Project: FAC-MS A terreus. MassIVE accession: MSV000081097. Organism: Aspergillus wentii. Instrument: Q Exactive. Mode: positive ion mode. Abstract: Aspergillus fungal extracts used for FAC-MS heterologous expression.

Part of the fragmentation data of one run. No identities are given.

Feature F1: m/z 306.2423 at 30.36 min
# > 70 %
306.2418
# 30–70 %
191.0585
# 10–30 %
91.0545 173.0481 189.0204 207.0309 214.1796 289.1060
# ≤ 10 %
58.0658 59.0498 69.0704 89.0600 109.1011 111.1168 112.1202 116.9632 129.0219 147.0325 154.0746 161.9971 163.0046 180.0075 187.0812 187.1113 188.0818 199.0746 208.0339 209.0694 215.1059 215.1833 217.0915 219.0531 241.1585 247.1066 279.1106 290.1094

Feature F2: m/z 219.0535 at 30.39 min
# > 70 %
191.0587
# 30–70 %
147.0325 173.0482
# 10–30 %
129.0222 219.0536
# ≤ 10 %
56.9655 84.9965 103.0069 136.9309 154.9413 165.0431 170.0410 172.9520 175.0812 192.0620 209.0692

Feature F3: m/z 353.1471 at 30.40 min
# > 70 %
219.0533
# 10–30 %
173.0481 191.0585
# ≤ 10 %
147.0325 220.0566 237.0638 307.1417

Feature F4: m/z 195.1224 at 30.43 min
# > 70 %
154.0747
# 10–30 %
105.0386
# ≤ 10 %
71.9524 89.0601 96.0335 112.9785 113.9637 118.0463 132.0618 133.0857 140.0591 141.0668 163.0750 173.0482 191.0587

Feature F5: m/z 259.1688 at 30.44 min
# > 70 %
191.0585 219.0534 241.1580
# 30–70 %
173.0481
# 10–30 %
147.0325 199.1112 242.1614
# ≤ 10 %
103.0068 129.0221 154.9412 165.0430 171.0800 172.9519 173.0957 175.0811 200.1145 209.0691 212.1191 237.0639 259.1686

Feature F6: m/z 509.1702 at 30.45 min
# > 70 %
277.0964 278.1041
# 10–30 %
415.1279 451.1995
# ≤ 10 %
173.0481 185.0704 191.0584 219.0535 249.1016 250.1092 261.1014 279.1078 407.2102 416.1319 469.2103 509.1692

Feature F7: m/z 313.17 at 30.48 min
# > 70 %
91.0545
# 30–70 %
149.0230
# 10–30 %
154.0746 216.1084
# ≤ 10 %
92.0579 150.0263 191.0586 241.1581 271.0248

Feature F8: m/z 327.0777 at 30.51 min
# > 70 %
327.0770
# 10–30 %
98.9845 233.0358
# ≤ 10 %
59.0499 95.0495 95.0859 109.1012 117.0910 147.0326 152.0619 153.0697 154.0739 157.0834 171.0800 173.0484 174.9917 175.0813 191.0587 193.0471 193.0545 207.0311 209.0249 211.0650 228.0930 229.1010 234.0393 241.0354 241.1579 243.0022 251.0463 261.0123 287.0278 287.0906 291.1645 305.0385 309.0663

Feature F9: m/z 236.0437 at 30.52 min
# > 70 %
191.0586
# 30–70 %
173.0482 219.0536
# 10–30 %
147.0325 154.9413 172.9519
# ≤ 10 %
81.0703 95.0858 101.0600 103.0068 105.0701 107.0857 109.1013 119.0854 129.0221 136.9308 160.9740 161.0957 163.0048 165.0431 175.1478 177.9573 179.1062 189.0205 191.0207 195.0444 195.9676 207.0309 209.0692 217.1946 236.0439

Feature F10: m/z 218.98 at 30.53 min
# > 70 %
191.0586
# 30–70 %
147.0325 173.0481
# 10–30 %
129.0221
# ≤ 10 %
56.9655 84.9965 103.0068 136.9309 154.9413 165.0431 172.9518 175.0812 192.0620 209.0691

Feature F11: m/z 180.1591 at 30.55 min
# > 70 %
56.9655 97.9916
# 10–30 %
116.0019 163.0274
# ≤ 10 %
70.0657 73.0290 81.0703 89.0601 93.0702 95.0859 96.0335 98.9756 100.9912 105.0337 105.0386 107.0704 107.0856 116.9859 119.0015 119.0854 121.1012 123.0440 123.0804 135.1165 140.0591 145.0169 153.1019 163.1115 175.0640

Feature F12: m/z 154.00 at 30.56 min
# > 70 %
105.0386
# 10–30 %
91.0231 96.0334 114.0437
# ≤ 10 %
56.9655 73.0653 74.0686 82.0179 87.0282 89.0600 90.0634 103.0068 109.1013 113.9637 118.0462 118.0942 127.0513 129.0221 132.0617 136.1046 140.0590 141.0668 145.0168 147.0325

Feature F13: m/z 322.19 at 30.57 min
# > 70 %
189.0205 207.0310
# 10–30 %
157.0492 161.9970 180.0076 191.0586 203.0586 219.0535 249.0776 278.0805
# ≤ 10 %
59.0498 60.0451 69.0705 81.0704 84.9602 115.0389 116.9633 131.9866 143.9865 144.9944 149.0230 154.0747 163.0049 173.0481 175.0639 175.0812 204.0622 206.0232 208.0340 221.0687 234.0543 241.1583 242.1612 243.1642 244.1776 279.0882

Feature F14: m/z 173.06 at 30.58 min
# > 70 %
154.0746
# 30–70 %
105.0386
# 10–30 %
96.0334 109.1013 118.0462 132.0617
# ≤ 10 %
67.0548 81.0703 87.0282 91.0231 95.0858 114.0438 120.0046 122.0191 127.0514 129.0098 132.0034 140.0591 141.0668 145.0169 147.0325 150.0138 163.0273

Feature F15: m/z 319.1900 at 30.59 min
# > 70 %
241.1580
# 10–30 %
116.0706 242.1613 301.1790
# ≤ 10 %
60.0451 70.0657 117.0739 157.0492 175.1115 175.1477 199.1113 203.1426 215.1062 243.1737 259.1687 268.1814 283.1685 302.1825

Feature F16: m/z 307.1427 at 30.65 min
# > 70 %
191.0586
# 30–70 %
91.0546 173.0482
# 10–30 %
147.0326 189.0204 207.0310 214.1796
# ≤ 10 %
57.0706 58.0658 59.0499 69.0705 73.0653 92.0579 95.0858 101.0599 103.0068 115.0753 129.0222 154.0748 165.0432 189.0786 192.0620 194.9755 208.0344 209.0695 209.1165 215.1833 219.0534 220.9908 227.1424 239.0010 241.1581 279.1109 289.1064 290.1100 307.1406

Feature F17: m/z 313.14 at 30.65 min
# > 70 %
91.0545
# 30–70 %
149.0230
# 10–30 %
154.0747 216.1084
# ≤ 10 %
92.0579 150.0264 173.0481 191.0586 241.1581 271.0249

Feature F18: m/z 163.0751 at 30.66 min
# > 70 %
100.0246 105.0337
# 30–70 %
82.0143 89.0601 163.0750
# 10–30 %
56.9655 57.0706 73.0290 100.9913 119.0016 123.0403 145.0170
# ≤ 10 %
59.0498 69.0341 73.0653 81.0704 83.0860 84.9601 85.0289 90.0634 91.0546 93.0702 101.0963 102.9706 106.0370 107.0705 107.0857 110.0490 117.0699 118.0350 119.0541 121.0649 121.1010 122.9943 137.0120 145.0646

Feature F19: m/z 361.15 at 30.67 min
# > 70 %
245.0690
# 30–70 %
227.0585 361.1521
# 10–30 %
263.0796
# ≤ 10 %
163.0750 173.0481 191.0587 209.0477 228.0624 241.1580 246.0727 255.1735 257.1527 268.0846 283.1687 300.1949 343.1420

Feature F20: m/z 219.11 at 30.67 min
# > 70 %
191.0585
# 30–70 %
147.0325 173.0481
# 10–30 %
129.0221
# ≤ 10 %
56.9655 84.9965 103.0068 136.9308 154.9412 165.0430 170.0406 172.9518 174.0513 175.0810 188.0770 192.0620 209.0691

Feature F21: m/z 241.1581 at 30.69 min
# > 70 %
241.1581
# 30–70 %
199.1113
# ≤ 10 %
57.0706 59.0499 69.0705 90.9607 95.0858 98.9756 105.0337 109.1014 116.9859 154.0746 166.0047 171.0800 173.0719 173.0959 176.0772 179.0719 182.0773 185.0958 188.0772 191.0588 195.0517 197.0826 198.1036 200.1147 212.1192 213.1274 226.1348

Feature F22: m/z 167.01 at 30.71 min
# > 70 %
84.9601
# 30–70 %
102.9705 146.0859
# 10–30 %
105.0386 110.0576 125.9861
# ≤ 10 %
73.0653 96.0335 96.0421 97.0499 100.0246 102.0221 107.0857 111.0207 118.0463 120.9808 121.1011 124.0731 139.1114 143.9965 147.0499 147.0844 149.0231

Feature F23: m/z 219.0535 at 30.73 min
# > 70 %
191.0587
# 30–70 %
147.0325 173.0482
# 10–30 %
129.0222 219.0536
# ≤ 10 %
56.9655 84.9965 103.0068 136.9307 154.9413 165.0431 170.0411 172.9519 174.0516 175.0811 192.0621 209.0693

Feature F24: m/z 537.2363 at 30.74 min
# > 70 %
219.0535
# 30–70 %
191.0587
# 10–30 %
173.0482 233.0692
# ≤ 10 %
73.0473 147.0325 149.0445 167.0550 209.0694 220.0570 237.0643 271.0256 281.0500 299.0613 300.0607 401.1996 431.2097

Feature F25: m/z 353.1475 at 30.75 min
# > 70 %
219.0535
# 10–30 %
173.0482 191.0587
# ≤ 10 %
147.0326 220.0568 237.0641 307.1420

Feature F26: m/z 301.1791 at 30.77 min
# > 70 %
241.1581
# 30–70 %
154.0747 215.1062 269.0438 283.1686 301.1790
# 10–30 %
60.0451 175.0637 191.0586 197.0958 199.1113 220.0488 238.0592 239.1425 242.1614 265.1578 267.1737 283.0594 285.1839
# ≤ 10 %
81.0704 95.0859 147.0327 171.0801 173.0481 213.1273 216.1094 223.1113 225.1268 227.1425 241.1226 243.1738 255.1736 257.1530 261.1001 270.0468 284.1723

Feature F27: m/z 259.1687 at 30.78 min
# > 70 %
191.0587 219.0535 241.1581
# 30–70 %
173.0482
# 10–30 %
147.0326 199.1114 242.1615
# ≤ 10 %
103.0069 129.0222 154.9413 165.0431 171.0801 172.9520 173.0957 175.0812 200.1147 209.0692 212.1192 237.0641 259.1688

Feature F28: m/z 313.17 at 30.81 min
# > 70 %
91.0545
# 30–70 %
149.0230
# 10–30 %
154.0747 216.1084
# ≤ 10 %
92.0579 150.0263 173.0482 191.0586 241.1581

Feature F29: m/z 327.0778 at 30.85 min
# > 70 %
327.0770
# 10–30 %
98.9845 233.0358
# ≤ 10 %
59.0498 70.0657 95.0496 95.0858 109.1013 147.0328 152.0621 153.0697 171.0799 173.0481 174.9918 175.0817 191.0588 193.0470 193.0545 207.0309 209.0249 211.0655 216.1085 219.0536 228.0927 229.1011 234.0391 241.0353 241.1586 243.0025 251.0462 261.0128 287.0276 287.0906 291.1646 295.0594 305.0386

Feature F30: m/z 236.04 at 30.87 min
# > 70 %
191.0588
# 30–70 %
173.0483 219.0537
# 10–30 %
147.0326 154.9414 172.9521
# ≤ 10 %
81.0704 89.0601 95.0859 101.0600 103.0069 105.0701 107.0857 109.1013 119.0856 129.0223 133.1011 136.9310 160.9743 161.1322 163.0050 165.0432 175.1479 177.9573 179.1065 181.9997 189.0206 191.0210 195.0444 195.9681 199.1115 207.0312 209.0693 216.1089 217.0890 217.1948

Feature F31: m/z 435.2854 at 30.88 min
# > 70 %
123.0553
# 30–70 %
157.0833
# 10–30 %
435.2850
# ≤ 10 %
67.0549 71.0861 81.0703 93.0702 98.9845 107.0856 109.1014 118.0863 124.0587 135.1165 149.0231 149.1324 158.0867 173.0483 191.0589 195.0288 219.0536 241.1585 301.1404 303.0020

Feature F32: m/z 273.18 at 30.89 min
# > 70 %
237.1592
# 30–70 %
168.1380
# 10–30 %
191.0587 194.1536 238.1628 255.1699
# ≤ 10 %
81.0703 86.0968 109.1013 147.0326 154.0747 154.9414 169.1412 173.0483 175.0812 186.1486 212.1640 214.9173 222.0904 227.1426 232.9277 233.0689 255.0479 256.1739 273.1837

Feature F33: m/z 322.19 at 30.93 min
# > 70 %
189.0205 207.0310
# 30–70 %
244.1773
# 10–30 %
157.0491 161.9970 180.0076 191.0586 203.0587 219.0535 243.1634 249.0779 278.0804
# ≤ 10 %
69.0704 84.9602 116.9633 131.9867 143.9866 144.9944 149.0229 154.0747 163.0049 173.0481 173.0957 175.0637 175.0810 187.1439 204.0620 206.0233 208.0335 221.0691 234.0541 241.1583 242.1612 243.1743 245.1807 279.0880

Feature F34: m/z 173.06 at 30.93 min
# > 70 %
154.0747
# 30–70 %
105.0387
# 10–30 %
96.0335 118.0463 132.0618
# ≤ 10 %
67.0549 82.0180 87.0283 91.0232 95.0859 109.1013 114.0439 120.0047 129.0098 132.0035 140.0591 141.0669 145.0170 147.0326 150.0139 163.0274

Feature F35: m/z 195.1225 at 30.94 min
# > 70 %
154.0747
# 10–30 %
105.0386
# ≤ 10 %
71.9524 89.0601 96.0335 118.0463 132.0618 140.0591 141.0668 173.0482 191.0587

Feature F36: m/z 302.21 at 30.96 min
# > 70 %
60.0451 302.2105
# 30–70 %
154.0747 241.1582 243.1738
# 10–30 %
191.0587 215.1062 220.0487 242.1613 267.1738 285.1846
# ≤ 10 %
95.0858 147.0324 173.0483 173.0960 175.0638 175.0812 197.0957 198.0986 199.1113 215.1424 216.1094 225.1633 238.0593 239.1424 243.1382 244.1773 255.1739 257.1529 261.1004 265.1581 266.1611 268.1768 270.0473 283.1686 284.1723

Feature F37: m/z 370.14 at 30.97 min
# > 70 %
236.0436
# 10–30 %
73.0474 173.0481 191.0587 254.0541 257.1530 285.0090
# ≤ 10 %
91.0577 101.0599 111.0442 129.0545 147.0327 189.0906 192.0621 209.0689 237.0475 241.1580 259.1683 268.9777 271.0256 327.0763 328.0798 355.0679

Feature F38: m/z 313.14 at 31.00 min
# > 70 %
91.0545
# 30–70 %
149.0230
# 10–30 %
154.0747 216.1084
# ≤ 10 %
92.0579 150.0264 173.0482 191.0586 231.1375 241.1581 271.0250

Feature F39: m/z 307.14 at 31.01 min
# > 70 %
191.0586
# 30–70 %
173.0482
# 10–30 %
147.0325 189.0204 207.0311
# ≤ 10 %
59.0498 73.0653 89.0600 91.0545 95.0858 97.0650 101.0600 103.0068 129.0224 154.0745 165.0431 180.0076 189.0785 190.0229 192.0618 194.9755 203.0585 208.0337 209.0693 209.1168 214.1797 219.0536 219.0891 220.9913 227.1424 241.1584 262.0862 263.1156 279.1111 289.1060 307.1400

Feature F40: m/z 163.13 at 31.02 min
# > 70 %
100.0246 105.0337
# 30–70 %
82.0143 89.0601
# 10–30 %
57.0706 73.0290 119.0016 123.0403 145.0170
# ≤ 10 %
56.9655 59.0499 69.0342 73.0654 83.0860 100.9912 101.0963 106.0370 107.0705 107.0858 117.0700 118.0350 119.0541 121.0649 136.0753 145.0646
